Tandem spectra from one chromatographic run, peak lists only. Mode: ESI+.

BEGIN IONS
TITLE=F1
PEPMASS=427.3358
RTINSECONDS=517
427.3373 100
425.2855 11
135.1210 8
156.1468 8
250.9355 8
390.6553 7
312.8390 7
157.0682 7
301.6910 7
159.1150 7
END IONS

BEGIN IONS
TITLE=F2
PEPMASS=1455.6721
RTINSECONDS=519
1455.6774 100
257.1523 14
360.2576 13
301.3318 13
604.1022 12
888.0831 12
1152.6198 12
710.3270 11
226.9498 11
718.9183 11
END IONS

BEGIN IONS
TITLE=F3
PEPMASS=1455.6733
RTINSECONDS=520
1455.6851 100
451.3319 13
563.7728 11
1040.0574 9
737.1802 9
1132.7297 9
238.8539 8
360.1900 8
467.3162 8
578.2714 8
END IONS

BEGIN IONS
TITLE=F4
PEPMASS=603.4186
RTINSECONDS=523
603.4224 100
347.1836 7
601.3829 4
349.2008 2
476.3391 2
329.1693 2
600.5105 2
601.3008 2
250.1794 2
210.1233 1
END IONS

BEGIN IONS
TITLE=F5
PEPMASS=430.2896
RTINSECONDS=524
430.2902 100
226.9511 32
158.9653 24
428.3402 19
427.3347 14
291.2689 10
188.0673 9
366.1519 9
410.7312 9
256.1518 9
END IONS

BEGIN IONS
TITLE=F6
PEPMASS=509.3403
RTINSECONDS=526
509.3441 100
475.4353 24
288.9194 14
507.2214 12
231.2075 10
436.5281 9
493.3801 9
446.2778 9
496.3399 9
493.4329 9
END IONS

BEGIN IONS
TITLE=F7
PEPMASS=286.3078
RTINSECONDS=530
286.3085 100
284.2972 37
284.3315 15
248.9039 11
209.0833 10
155.1814 9
197.0971 9
142.0813 8
220.9320 8
255.1718 8
END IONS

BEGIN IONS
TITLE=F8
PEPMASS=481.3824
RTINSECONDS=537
481.3870 100
479.3972 2
461.2363 2
381.3021 2
391.6715 2
382.3038 1
347.1411 1
322.2258 1
207.1024 1
214.1549 1
END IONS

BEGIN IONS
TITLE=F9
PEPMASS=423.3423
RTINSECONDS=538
423.3419 100
288.9228 10
241.0577 8
397.2158 8
405.3118 7
421.3264 7
221.0498 7
220.9289 7
128.9521 6
235.0186 6
END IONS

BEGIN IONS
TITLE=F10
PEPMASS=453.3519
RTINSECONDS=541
453.3554 100
451.3341 9
328.8464 7
450.7572 7
217.2000 7
381.1917 6
451.2223 6
292.1591 5
423.3242 5
322.8797 5
END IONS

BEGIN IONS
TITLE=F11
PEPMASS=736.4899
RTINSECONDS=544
736.4960 100
469.2735 7
457.2841 7
362.9344 6
511.2826 6
541.3734 6
263.9339 6
288.9138 6
440.3498 6
137.0950 6
END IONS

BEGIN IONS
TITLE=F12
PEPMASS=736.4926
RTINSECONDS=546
736.4977 100
511.2842 4
201.1636 2
732.5554 2
431.2850 1
463.2739 1
733.4750 1
544.3406 1
376.3553 1
226.9509 1
END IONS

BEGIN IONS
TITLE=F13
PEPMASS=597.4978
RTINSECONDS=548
597.5022 100
595.3848 53
305.1746 48
226.9509 46
345.1680 39
163.1520 35
594.4799 34
367.2686 32
580.4949 32
578.4772 32
END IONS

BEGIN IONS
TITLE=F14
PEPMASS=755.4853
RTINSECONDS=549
755.4879 100
695.4286 23
752.4856 18
681.4111 16
542.3036 16
125.1372 14
753.5559 14
541.2974 13
691.3740 13
200.9573 13
END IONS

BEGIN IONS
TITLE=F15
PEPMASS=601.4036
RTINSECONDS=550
601.4064 100
345.1621 8
533.3138 5
250.1193 5
549.4704 4
598.3995 4
166.0984 4
222.1271 4
249.1175 4
193.1389 3
END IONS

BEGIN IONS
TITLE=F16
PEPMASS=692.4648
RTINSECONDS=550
692.4694 100
623.3941 5
501.2732 4
420.9043 4
627.1461 4
277.1893 4
442.7200 4
649.7064 4
689.4783 4
453.3047 4
END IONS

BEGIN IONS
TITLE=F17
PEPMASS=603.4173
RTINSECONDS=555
603.4235 100
601.4086 92
601.4868 18
345.1680 16
601.3311 16
249.1615 13
600.4594 12
349.2171 11
194.1635 10
146.1207 10
END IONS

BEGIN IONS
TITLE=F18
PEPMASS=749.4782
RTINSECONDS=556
749.4802 100
226.9539 20
746.8533 18
709.3632 13
747.8409 13
747.5154 13
746.4750 12
206.0642 12
251.0527 11
263.1644 11
END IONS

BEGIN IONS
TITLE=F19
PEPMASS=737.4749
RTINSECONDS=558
737.4791 100
735.5018 9
469.2708 7
509.2721 7
668.5072 6
291.1836 6
470.2870 5
497.3017 5
630.4636 5
671.3232 4
END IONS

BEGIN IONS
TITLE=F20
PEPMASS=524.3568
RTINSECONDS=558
522.5953 100
524.3600 66
295.2308 20
149.1349 11
211.2044 8
245.0445 7
335.2610 7
163.1162 7
249.1827 6
185.1313 6
END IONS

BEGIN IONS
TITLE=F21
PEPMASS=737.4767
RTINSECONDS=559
737.4814 100
509.2664 11
469.2759 11
735.5110 9
734.4998 5
227.9497 5
735.4686 4
707.7798 4
378.9109 4
560.7348 3
END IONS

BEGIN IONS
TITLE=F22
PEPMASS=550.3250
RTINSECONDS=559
365.2105 100
464.2892 56
367.2045 26
366.2128 20
466.2922 19
428.3184 18
222.0672 15
330.2392 13
547.4178 13
467.2968 10
END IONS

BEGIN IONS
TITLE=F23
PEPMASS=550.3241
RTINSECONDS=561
365.2110 100
464.2901 56
367.2071 45
366.2141 29
428.3134 26
397.1999 24
465.2932 19
466.2874 17
330.2414 15
368.2100 11
END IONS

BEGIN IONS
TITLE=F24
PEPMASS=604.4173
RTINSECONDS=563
604.4171 100
601.4078 30
602.4559 16
226.9581 14
602.3986 10
279.1602 8
250.1797 8
601.4657 8
319.1713 8
266.1846 7
END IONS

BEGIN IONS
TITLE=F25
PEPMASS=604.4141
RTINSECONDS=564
604.4188 100
601.4012 24
602.4045 23
472.8993 8
602.4854 7
309.2386 6
349.2091 6
455.2721 6
315.1870 5
331.1164 5
END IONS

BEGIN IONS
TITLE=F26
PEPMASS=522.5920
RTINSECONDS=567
522.5979 100
249.1863 6
267.1980 5
240.2480 4
250.1949 4
520.5815 3
520.3040 3
202.1014 3
214.1667 3
156.1149 3
END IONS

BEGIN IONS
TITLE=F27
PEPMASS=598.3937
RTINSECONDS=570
598.3982 100
362.9288 14
595.9211 14
596.3831 9
226.9499 8
577.4507 8
582.4805 8
595.4621 8
596.3467 8
519.4490 8
END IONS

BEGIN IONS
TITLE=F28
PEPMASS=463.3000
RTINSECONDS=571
463.3026 100
461.3766 6
124.1262 5
374.2031 5
320.1819 5
180.1400 4
327.1559 4
461.1419 4
293.9815 4
460.3090 4
END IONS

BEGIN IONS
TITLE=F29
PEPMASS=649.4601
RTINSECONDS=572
649.4611 100
647.4406 26
646.4972 22
430.9077 17
546.3884 17
359.1994 16
337.2424 15
467.9831 13
646.5468 13
158.9671 12
END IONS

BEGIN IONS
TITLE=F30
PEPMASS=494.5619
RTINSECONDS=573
494.5650 100
356.9096 5
226.9498 5
288.9247 5
198.0900 4
492.3468 3
389.3082 3
405.1082 3
242.2834 3
432.7151 3
END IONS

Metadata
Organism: Cyanobacteria
Instrument: maXis
Preparation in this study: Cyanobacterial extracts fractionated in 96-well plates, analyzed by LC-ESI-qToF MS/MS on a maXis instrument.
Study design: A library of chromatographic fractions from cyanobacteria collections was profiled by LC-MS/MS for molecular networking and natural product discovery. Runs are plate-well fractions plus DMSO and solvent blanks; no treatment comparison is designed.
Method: LC-ESI-qToF MS/MS, maXis
Study: Cyanobacteria
